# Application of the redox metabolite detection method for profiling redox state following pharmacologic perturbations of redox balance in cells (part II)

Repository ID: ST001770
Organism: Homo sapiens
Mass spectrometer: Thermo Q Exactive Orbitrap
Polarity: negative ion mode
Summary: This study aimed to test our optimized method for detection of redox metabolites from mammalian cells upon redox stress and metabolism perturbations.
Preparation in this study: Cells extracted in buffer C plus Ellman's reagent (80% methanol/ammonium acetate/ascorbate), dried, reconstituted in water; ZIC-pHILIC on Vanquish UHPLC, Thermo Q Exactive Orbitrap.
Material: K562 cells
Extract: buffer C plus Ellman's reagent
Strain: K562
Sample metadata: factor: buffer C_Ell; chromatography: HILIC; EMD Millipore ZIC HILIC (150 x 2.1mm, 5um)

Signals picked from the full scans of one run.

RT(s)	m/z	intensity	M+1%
15	166.055	1.3e6	-
32	166.054	1.4e6	-
39	166.054	1.3e6	-
45	166.054	1.4e6	-
48	116.929	8.3e6	-
56	166.054	1.4e6	-
69	166.054	1.4e6	-
97	747.522	2.6e6	58
97	773.539	1.2e6	60
97	883.540	1.0e6	49
97	885.555	1.0e6	48
100	273.127	3.2e6	26
100	339.201	1.1e6	-
100	868.577	1.1e6	48
101	536.505	1.2e6	38
102	820.575	1.2e7	45
102	792.545	4.8e6	51
102	846.593	4.6e6	51
102	818.560	3.3e6	46
102	309.174	3.0e6	11
102	325.185	2.3e6	20
102	353.201	1.7e6	16
102	766.529	1.4e6	40
102	293.178	1.1e6	23
102	397.227	1.1e6	23
103	283.264	6.3e6	18
104	255.233	1.3e7	19
104	265.148	7.6e6	14
104	374.246	5.7e6	23
104	281.249	3.8e6	19
104	298.943	2.9e6	5
104	94.981	1.5e6	-
104	742.543	1.0e6	40
106	349.009	1.4e6	17
106	848.606	1.4e6	-
107	422.997	1.7e8	18
107	379.007	1.3e8	17
107	333.014	2.4e7	15
107	226.018	2.2e7	9
107	306.986	1.1e7	14
107	347.035	3.5e6	16
107	454.969	1.8e6	20
107	332.006	1.3e6	-
108	408.981	7.7e7	18
108	364.991	6.5e7	15
108	153.997	2.5e7	7
108	350.976	2.1e7	14
108	318.998	1.7e7	14
108	242.013	1.0e7	10
108	227.997	4.4e6	10
108	832.988	3.4e6	37
108	847.006	2.9e6	29
108	152.989	2.4e6	-
108	227.202	2.1e6	19
108	205.160	1.5e6	-
108	169.992	1.3e6	-
108	440.953	1.2e6	-
108	180.013	1.2e6	-
108	334.994	1.1e6	-
109	291.003	3.6e6	11
109	275.008	2.3e6	19
110	212.002	1.0e7	9
110	763.566	1.5e6	-
110	199.171	1.1e6	-
110	274.000	1.0e6	-
112	547.963	9.2e6	24
112	456.973	1.1e6	16
114	556.327	1.7e6	27
117	157.124	3.9e6	-
117	498.290	1.2e6	29
119	171.139	1.6e7	12
119	165.041	2.1e6	-
119	192.039	1.9e6	-
119	193.048	1.7e6	-
119	255.114	1.6e6	16
120	333.092	2.7e8	17
120	289.102	7.1e7	17
120	667.193	1.4e7	38
120	433.017	1.2e6	17
121	192.049	3.0e8	10
121	74.007	3.2e6	-
121	117.035	2.0e6	-
121	171.060	1.4e6	-
121	417.074	1.2e6	-
121	158.061	1.0e6	-
123	143.108	3.2e6	7
125	307.113	6.0e6	18
125	448.307	1.5e6	28
127	214.018	1.0e6	-
129	129.092	2.1e6	-
130	312.055	1.4e6	17
131	187.007	3.7e6	-
131	94.981	1.5e6	-
133	255.114	1.5e6	15
134	262.579	3.1e6	31
135	526.166	5.6e6	30
135	289.119	1.5e6	15
136	129.056	6.4e7	7
136	115.076	2.4e6	7
140	155.986	3.1e7	7
140	199.976	6.3e6	7
140	161.036	1.8e6	11
142	125.988	4.9e6	6
142	166.054	1.2e6	-
144	94.981	1.4e6	-
153	166.054	1.1e6	-
155	94.981	1.5e6	-
160	192.067	5.9e6	11
162	193.008	6.5e6	-
162	134.047	4.2e6	-
162	371.060	2.2e6	19
164	115.040	2.5e6	-
164	261.937	2.2e6	5
166	170.002	1.0e7	8
166	164.989	1.4e6	-
168	179.996	3.4e6	5
168	166.055	1.1e6	-
170	173.105	2.8e7	6
170	148.994	2.3e7	8
170	128.047	2.2e7	4
170	120.999	7.7e6	7
170	115.040	6.4e6	6
172	147.020	1.4e6	-
175	178.992	4.2e7	-
179	178.051	8.7e6	10
179	180.988	1.9e6	11
183	121.030	1.8e6	7
183	166.055	1.3e6	-
183	121.041	1.3e6	-
187	222.982	9.8e6	9
187	446.972	7.5e6	19
194	353.050	3.3e7	20
195	381.971	2.1e6	-
196	94.981	1.6e6	-
200	458.910	1.7e7	18
203	94.981	1.6e6	-
205	365.976	1.5e7	14
205	307.113	3.3e6	20
206	274.984	2.6e6	-
207	124.993	1.5e6	-
207	124.992	1.0e6	-
209	110.991	8.0e6	-
209	170.010	2.4e6	-
211	107.991	5.8e6	-
211	319.970	3.1e6	-
213	410.961	1.4e7	18
213	228.127	1.5e6	16
213	351.103	1.0e6	-
218	168.067	4.4e6	9
220	426.914	2.4e6	-
220	526.863	1.5e6	25
220	212.965	1.1e6	-
220	127.972	1.1e6	-
222	122.991	1.8e7	-
222	338.958	8.9e6	12
222	289.954	3.8e6	16
222	854.888	3.0e6	35
222	230.947	2.9e6	-
222	142.963	2.9e6	-
222	426.908	2.6e6	5
222	382.948	2.5e6	-
222	123.009	2.5e6	-
222	876.870	1.4e6	42
224	426.938	4.0e8	17
224	154.963	4.7e7	6
224	126.968	1.9e7	-
224	292.965	1.4e7	12
224	107.991	1.1e7	-
224	136.004	3.0e6	-
224	229.954	2.1e6	-
224	430.928	2.1e6	-
224	291.957	2.0e6	-
224	170.958	1.5e6	-
226	184.961	1.3e8	6
226	82.996	2.2e6	-
226	185.961	2.0e6	-
226	128.964	1.9e6	-
226	261.959	1.3e6	-
226	426.977	1.2e6	-
228	823.918	1.6e6	71
228	129.019	1.4e6	-
230	138.986	4.2e7	-
230	289.102	3.1e6	-
232	228.951	3.3e7	-
232	122.991	2.6e7	-
232	822.914	4.0e6	-
232	138.968	1.1e6	-
232	333.092	1.1e6	-
237	394.931	2.4e6	-
237	394.924	1.4e6	-
238	494.891	1.6e6	-
241	259.970	1.5e6	-
241	205.974	1.3e6	-
241	231.995	1.0e6	-
243	212.984	1.9e6	-
243	185.969	1.4e6	-
243	257.934	1.3e6	-
245	134.007	2.3e6	-
245	258.016	1.8e6	-
245	78.906	1.5e6	-
